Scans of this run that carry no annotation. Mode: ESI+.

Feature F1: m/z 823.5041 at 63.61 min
MZ: 806.5662, height: 13
MZ: 805.9213, height: 11
MZ: 804.8686, height: 3
MZ: 764.6829, height: 5
MZ: 763.6317, height: 6
MZ: 682.7206, height: 4
MZ: 642.6942, height: 4
MZ: 578.5557, height: 5
MZ: 577.5283, height: 6
MZ: 552.5565, height: 8
MZ: 551.5936, height: 15
MZ: 550.5063, height: 11
MZ: 549.4988, height: 14
MZ: 524.5598, height: 4
MZ: 523.5165, height: 8
MZ: 449.4407, height: 100
MZ: 431.4437, height: 50
MZ: 339.9559, height: 11
MZ: 184.0092, height: 19

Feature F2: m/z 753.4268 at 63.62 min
MZ: 736.4625, height: 31
MZ: 735.7762, height: 32
MZ: 734.6726, height: 4
MZ: 710.5555, height: 5
MZ: 709.6110, height: 7
MZ: 612.6380, height: 8
MZ: 578.7203, height: 3
MZ: 508.5478, height: 3
MZ: 496.4816, height: 4
MZ: 482.4910, height: 5
MZ: 480.4673, height: 5
MZ: 393.2640, height: 40
MZ: 392.2672, height: 47
MZ: 390.3281, height: 6
MZ: 389.3543, height: 5
MZ: 379.3503, height: 100
MZ: 365.2520, height: 5
MZ: 364.2244, height: 8
MZ: 362.2162, height: 17
MZ: 361.3387, height: 41
MZ: 339.9686, height: 18
MZ: 253.9964, height: 4

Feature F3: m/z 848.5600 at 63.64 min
MZ: 831.5846, height: 16
MZ: 830.5363, height: 8
MZ: 829.7480, height: 6
MZ: 788.4384, height: 4
MZ: 747.5067, height: 10
MZ: 663.6811, height: 6
MZ: 649.5787, height: 3
MZ: 603.5624, height: 3
MZ: 577.5269, height: 23
MZ: 576.5375, height: 4
MZ: 575.4879, height: 17
MZ: 563.4514, height: 3
MZ: 551.5030, height: 5
MZ: 549.5469, height: 19
MZ: 492.4844, height: 100
MZ: 491.5190, height: 36
MZ: 474.5113, height: 63
MZ: 473.4919, height: 25
MZ: 322.9324, height: 3
MZ: 321.9598, height: 14
MZ: 185.0582, height: 7
MZ: 183.9947, height: 23

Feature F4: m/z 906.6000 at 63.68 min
MZ: 889.7374, height: 20
MZ: 888.8222, height: 10
MZ: 860.4869, height: 5
MZ: 847.8054, height: 100
MZ: 847.0508, height: 10
MZ: 821.5707, height: 20
MZ: 819.6140, height: 7
MZ: 770.7096, height: 6
MZ: 723.8013, height: 4
MZ: 649.6302, height: 4
MZ: 648.5411, height: 7
MZ: 646.6204, height: 17
MZ: 633.7548, height: 7
MZ: 625.5252, height: 5
MZ: 607.5980, height: 14
MZ: 605.7189, height: 20
MZ: 604.9658, height: 5
MZ: 592.9327, height: 4
MZ: 576.8024, height: 4
MZ: 286.9978, height: 4
MZ: 283.0913, height: 5
MZ: 184.0768, height: 56

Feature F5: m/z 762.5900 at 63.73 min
MZ: 621.7006, height: 9
MZ: 577.5528, height: 60
MZ: 186.0198, height: 10
MZ: 184.9924, height: 25
MZ: 184.0264, height: 100

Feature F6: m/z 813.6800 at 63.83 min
MZ: 813.6739, height: 6
MZ: 796.5995, height: 4
MZ: 795.6803, height: 19
MZ: 755.5717, height: 5
MZ: 754.6525, height: 4
MZ: 726.5264, height: 7
MZ: 715.6078, height: 4
MZ: 628.5639, height: 100
MZ: 627.5954, height: 11
MZ: 606.6669, height: 6
MZ: 475.1454, height: 7
MZ: 207.9147, height: 7
MZ: 183.9995, height: 62

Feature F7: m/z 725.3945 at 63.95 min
MZ: 708.3899, height: 51
MZ: 707.6889, height: 89
MZ: 706.7422, height: 65
MZ: 682.5706, height: 8
MZ: 681.5527, height: 3
MZ: 666.5003, height: 84
MZ: 627.5742, height: 19
MZ: 601.5314, height: 6
MZ: 365.2353, height: 65
MZ: 364.2325, height: 91
MZ: 362.2893, height: 26
MZ: 361.3084, height: 22
MZ: 351.3276, height: 100
MZ: 339.9648, height: 21
MZ: 333.3184, height: 20

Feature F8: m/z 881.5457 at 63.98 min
MZ: 864.4963, height: 81
MZ: 621.5110, height: 5
MZ: 507.5492, height: 100
MZ: 184.0066, height: 4

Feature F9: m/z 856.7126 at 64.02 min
MZ: 839.7527, height: 5
MZ: 838.8672, height: 4
MZ: 797.6573, height: 5
MZ: 770.5780, height: 4
MZ: 769.5892, height: 9
MZ: 715.6697, height: 7
MZ: 601.5986, height: 6
MZ: 537.5277, height: 5
MZ: 184.0068, height: 100

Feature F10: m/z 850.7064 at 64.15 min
MZ: 833.6779, height: 44
MZ: 832.4492, height: 13
MZ: 815.8334, height: 18
MZ: 792.6958, height: 12
MZ: 791.6865, height: 20
MZ: 790.5750, height: 3
MZ: 763.5917, height: 8
MZ: 709.6512, height: 17
MZ: 665.7335, height: 4
MZ: 651.5987, height: 32
MZ: 605.6090, height: 9
MZ: 579.5645, height: 19
MZ: 578.5676, height: 8
MZ: 577.5676, height: 100
MZ: 565.6082, height: 6
MZ: 563.5647, height: 9
MZ: 551.5515, height: 70
MZ: 550.5604, height: 3
MZ: 549.5812, height: 12
MZ: 184.0335, height: 9

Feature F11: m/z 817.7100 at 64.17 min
MZ: 801.7720, height: 3
MZ: 800.7242, height: 18
MZ: 799.7085, height: 19
MZ: 759.6157, height: 8
MZ: 758.6262, height: 8
MZ: 703.5475, height: 3
MZ: 676.6768, height: 8
MZ: 632.6076, height: 23
MZ: 572.5411, height: 5
MZ: 550.5203, height: 10
MZ: 549.4958, height: 6
MZ: 496.4495, height: 16
MZ: 495.4572, height: 11
MZ: 236.0224, height: 4
MZ: 184.9374, height: 8
MZ: 184.0048, height: 100

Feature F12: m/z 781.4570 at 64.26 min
MZ: 764.4368, height: 28
MZ: 763.7322, height: 13
MZ: 722.5474, height: 21
MZ: 721.5361, height: 12
MZ: 657.6606, height: 5
MZ: 656.6870, height: 6
MZ: 640.6530, height: 7
MZ: 627.5972, height: 7
MZ: 536.5380, height: 4
MZ: 524.5838, height: 3
MZ: 521.5226, height: 4
MZ: 510.4595, height: 13
MZ: 509.5598, height: 7
MZ: 421.3513, height: 5
MZ: 420.2869, height: 5
MZ: 407.3806, height: 100
MZ: 393.2927, height: 9
MZ: 392.2967, height: 8
MZ: 390.2787, height: 5
MZ: 389.3655, height: 43
MZ: 339.9680, height: 14
MZ: 184.0581, height: 8

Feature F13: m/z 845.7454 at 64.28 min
MZ: 828.7022, height: 9
MZ: 827.7093, height: 20
MZ: 731.4642, height: 3
MZ: 719.5406, height: 3
MZ: 660.6366, height: 13
MZ: 576.5347, height: 3
MZ: 507.2598, height: 5
MZ: 185.0233, height: 4
MZ: 184.0016, height: 100

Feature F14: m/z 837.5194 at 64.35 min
MZ: 820.3794, height: 12
MZ: 778.6567, height: 3
MZ: 652.5878, height: 5
MZ: 463.4861, height: 100
MZ: 445.4690, height: 51
MZ: 339.9844, height: 11

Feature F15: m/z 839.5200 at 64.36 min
MZ: 822.4744, height: 30
MZ: 820.8063, height: 6
MZ: 780.6680, height: 25
MZ: 779.7048, height: 21
MZ: 676.7554, height: 5
MZ: 659.7706, height: 7
MZ: 658.7743, height: 12
MZ: 654.5738, height: 73
MZ: 653.6124, height: 6
MZ: 566.6177, height: 5
MZ: 565.6040, height: 10
MZ: 552.5658, height: 5
MZ: 551.5522, height: 9
MZ: 465.5089, height: 100
MZ: 464.5264, height: 53
MZ: 463.4765, height: 87
MZ: 447.5011, height: 49
MZ: 446.5480, height: 30
MZ: 342.0084, height: 8
MZ: 340.9945, height: 8
MZ: 340.0269, height: 16
MZ: 236.0104, height: 4

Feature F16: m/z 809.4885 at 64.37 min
MZ: 792.5355, height: 16
MZ: 791.8171, height: 8
MZ: 750.5650, height: 34
MZ: 749.5536, height: 52
MZ: 685.7469, height: 8
MZ: 684.7437, height: 10
MZ: 628.6589, height: 5
MZ: 626.5836, height: 6
MZ: 625.5344, height: 10
MZ: 550.5179, height: 6
MZ: 549.4766, height: 10
MZ: 538.5212, height: 13
MZ: 537.5192, height: 17
MZ: 536.4980, height: 6
MZ: 535.5701, height: 8
MZ: 523.5524, height: 5
MZ: 510.5140, height: 5
MZ: 509.4792, height: 6
MZ: 435.4419, height: 100
MZ: 417.4521, height: 42
MZ: 339.9709, height: 9
MZ: 184.0182, height: 26

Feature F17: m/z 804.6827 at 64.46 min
MZ: 804.6710, height: 7
MZ: 787.6641, height: 7
MZ: 786.7224, height: 19
MZ: 745.5206, height: 8
MZ: 663.7160, height: 6
MZ: 619.5984, height: 11
MZ: 605.5778, height: 79
MZ: 561.5295, height: 4
MZ: 547.5360, height: 6
MZ: 540.6119, height: 4
MZ: 533.5349, height: 11
MZ: 522.5545, height: 17
MZ: 521.5417, height: 6
MZ: 420.3185, height: 5
MZ: 184.9729, height: 4
MZ: 184.0046, height: 100

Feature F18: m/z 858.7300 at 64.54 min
MZ: 841.7646, height: 8
MZ: 840.8868, height: 6
MZ: 799.6855, height: 3
MZ: 771.6771, height: 6
MZ: 717.7252, height: 30
MZ: 696.6977, height: 8
MZ: 674.6437, height: 4
MZ: 673.6188, height: 10
MZ: 599.5326, height: 9
MZ: 587.5145, height: 4
MZ: 577.5496, height: 8
MZ: 561.6154, height: 6
MZ: 282.9806, height: 22
MZ: 185.0819, height: 5
MZ: 184.0280, height: 100

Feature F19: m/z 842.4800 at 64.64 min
MZ: 825.7401, height: 61
MZ: 824.7224, height: 28
MZ: 823.7877, height: 16
MZ: 783.6065, height: 27
MZ: 782.5896, height: 30
MZ: 657.6838, height: 46
MZ: 656.5921, height: 10
MZ: 597.5557, height: 18
MZ: 577.6070, height: 21
MZ: 575.5963, height: 12
MZ: 569.4031, height: 18
MZ: 523.5220, height: 100
MZ: 521.5060, height: 23
MZ: 505.3772, height: 10
MZ: 495.5198, height: 14
MZ: 476.4518, height: 19
MZ: 466.4655, height: 13
MZ: 465.4996, height: 15
MZ: 451.4063, height: 25
MZ: 420.3734, height: 23
MZ: 392.3126, height: 56
MZ: 184.0687, height: 43

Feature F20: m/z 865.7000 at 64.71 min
MZ: 848.6283, height: 31
MZ: 847.6640, height: 63
MZ: 834.7150, height: 27
MZ: 833.7091, height: 74
MZ: 809.6988, height: 20
MZ: 806.6939, height: 100
MZ: 783.6784, height: 36
MZ: 780.6781, height: 15
MZ: 769.7244, height: 20
MZ: 741.5632, height: 14
MZ: 681.7181, height: 15
MZ: 680.6776, height: 13
MZ: 669.6204, height: 24
MZ: 668.7648, height: 15
MZ: 667.6357, height: 12
MZ: 655.6979, height: 18
MZ: 647.6205, height: 13
MZ: 612.6616, height: 12
MZ: 509.2682, height: 22
MZ: 463.3898, height: 12
MZ: 198.0936, height: 39
MZ: 197.0369, height: 88

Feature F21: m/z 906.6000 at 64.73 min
MZ: 889.8068, height: 23
MZ: 888.8935, height: 4
MZ: 848.6683, height: 3
MZ: 847.6945, height: 100
MZ: 821.6797, height: 15
MZ: 770.7269, height: 6
MZ: 723.8748, height: 5
MZ: 701.7250, height: 4
MZ: 650.6404, height: 3
MZ: 649.6171, height: 4
MZ: 647.7077, height: 3
MZ: 646.4922, height: 14
MZ: 624.5716, height: 3
MZ: 621.5961, height: 6
MZ: 607.6794, height: 5
MZ: 605.6999, height: 9
MZ: 577.6523, height: 3
MZ: 561.5514, height: 49
MZ: 311.2904, height: 4
MZ: 184.0883, height: 13

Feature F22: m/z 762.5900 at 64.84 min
MZ: 621.6132, height: 6
MZ: 577.5426, height: 70
MZ: 378.3351, height: 3
MZ: 186.0027, height: 11
MZ: 184.9962, height: 24
MZ: 184.0145, height: 100

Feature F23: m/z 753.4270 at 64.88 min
MZ: 736.4597, height: 25
MZ: 735.7503, height: 39
MZ: 710.5889, height: 6
MZ: 709.5673, height: 5
MZ: 694.6483, height: 3
MZ: 628.7059, height: 3
MZ: 612.6379, height: 10
MZ: 393.2838, height: 61
MZ: 392.2626, height: 58
MZ: 391.3779, height: 3
MZ: 390.3655, height: 7
MZ: 389.3337, height: 4
MZ: 379.3661, height: 100
MZ: 365.3293, height: 8
MZ: 364.3021, height: 12
MZ: 362.2274, height: 17
MZ: 361.3326, height: 43
MZ: 339.9836, height: 14

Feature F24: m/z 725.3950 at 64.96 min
MZ: 708.3954, height: 31
MZ: 707.6594, height: 54
MZ: 706.7339, height: 22
MZ: 682.5491, height: 13
MZ: 666.5219, height: 100
MZ: 627.5589, height: 21
MZ: 601.6771, height: 7
MZ: 542.6025, height: 4
MZ: 519.5680, height: 4
MZ: 365.2426, height: 73
MZ: 364.2256, height: 85
MZ: 362.2541, height: 22
MZ: 361.3063, height: 19
MZ: 351.3296, height: 62
MZ: 339.9771, height: 12
MZ: 333.2902, height: 16

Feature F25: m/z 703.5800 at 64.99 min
MZ: 685.6019, height: 21
MZ: 365.3347, height: 10
MZ: 364.3299, height: 12
MZ: 340.2699, height: 4
MZ: 184.0406, height: 100

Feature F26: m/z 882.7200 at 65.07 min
MZ: 882.7278, height: 25
MZ: 865.7581, height: 100
MZ: 864.7460, height: 14
MZ: 847.8049, height: 13
MZ: 823.6825, height: 36
MZ: 795.5071, height: 16
MZ: 637.6191, height: 18
MZ: 625.5797, height: 14
MZ: 623.5522, height: 24
MZ: 622.5161, height: 30
MZ: 611.5973, height: 16
MZ: 609.5945, height: 14
MZ: 599.5001, height: 7
MZ: 597.4908, height: 21
MZ: 583.5165, height: 7
MZ: 563.6039, height: 9
MZ: 561.5090, height: 35
MZ: 549.4880, height: 14
MZ: 535.5382, height: 33
MZ: 287.1131, height: 16
MZ: 283.0719, height: 10
MZ: 184.0725, height: 18

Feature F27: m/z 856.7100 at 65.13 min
MZ: 856.7008, height: 14
MZ: 839.8024, height: 46
MZ: 838.7462, height: 6
MZ: 821.8226, height: 6
MZ: 797.6510, height: 11
MZ: 796.7355, height: 8
MZ: 770.5068, height: 11
MZ: 769.5854, height: 18
MZ: 715.7169, height: 8
MZ: 611.5844, height: 10
MZ: 601.6629, height: 4
MZ: 599.4840, height: 7
MZ: 597.5857, height: 12
MZ: 583.6110, height: 6
MZ: 571.6205, height: 5
MZ: 557.5564, height: 4
MZ: 537.5579, height: 4
MZ: 535.4933, height: 29
MZ: 523.5290, height: 5
MZ: 509.5043, height: 12
MZ: 283.0346, height: 4
MZ: 184.0239, height: 100

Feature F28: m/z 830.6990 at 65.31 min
MZ: 813.6833, height: 5
MZ: 812.8062, height: 4
MZ: 771.5558, height: 9
MZ: 689.7014, height: 61
MZ: 668.6965, height: 15
MZ: 645.6379, height: 6
MZ: 577.5693, height: 4
MZ: 184.0119, height: 100

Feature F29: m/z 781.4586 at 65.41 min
MZ: 764.6144, height: 36
MZ: 763.8680, height: 31
MZ: 722.5053, height: 22
MZ: 721.5818, height: 23
MZ: 564.4740, height: 20
MZ: 563.6053, height: 15
MZ: 536.4958, height: 72
MZ: 535.4846, height: 59
MZ: 524.4859, height: 40
MZ: 523.4755, height: 33
MZ: 522.4564, height: 36
MZ: 521.5220, height: 22
MZ: 510.4570, height: 59
MZ: 509.4648, height: 54
MZ: 508.4482, height: 37
MZ: 507.4680, height: 34
MZ: 496.5280, height: 30
MZ: 495.4465, height: 33
MZ: 482.4575, height: 13
MZ: 481.4813, height: 15
MZ: 407.3940, height: 100
MZ: 389.3687, height: 44

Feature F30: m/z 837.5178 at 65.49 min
MZ: 820.6067, height: 10
MZ: 819.8787, height: 6
MZ: 778.6811, height: 31
MZ: 777.5914, height: 9
MZ: 749.5801, height: 3
MZ: 652.5881, height: 50
MZ: 651.6494, height: 7
MZ: 577.5496, height: 4
MZ: 566.6022, height: 5
MZ: 565.5710, height: 8
MZ: 564.5638, height: 7
MZ: 563.5513, height: 7
MZ: 551.5337, height: 4
MZ: 537.5547, height: 6
MZ: 463.4926, height: 100
MZ: 445.4884, height: 51
MZ: 339.9824, height: 11
MZ: 184.0220, height: 6

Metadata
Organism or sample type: Homo sapiens
MS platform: LTQ Orbitrap Velos
Preparation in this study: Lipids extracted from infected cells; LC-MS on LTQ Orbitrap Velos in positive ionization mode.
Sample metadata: material: cells; method: lipidomics, positive ionization, LTQ Orbitrap Velos; dose: MOI 5; treatment: icSARS-CoV delta ORF6 mutant infection; time: 60 h post-infection; strain: 2B4
Dataset: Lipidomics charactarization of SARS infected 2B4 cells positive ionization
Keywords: proteomics
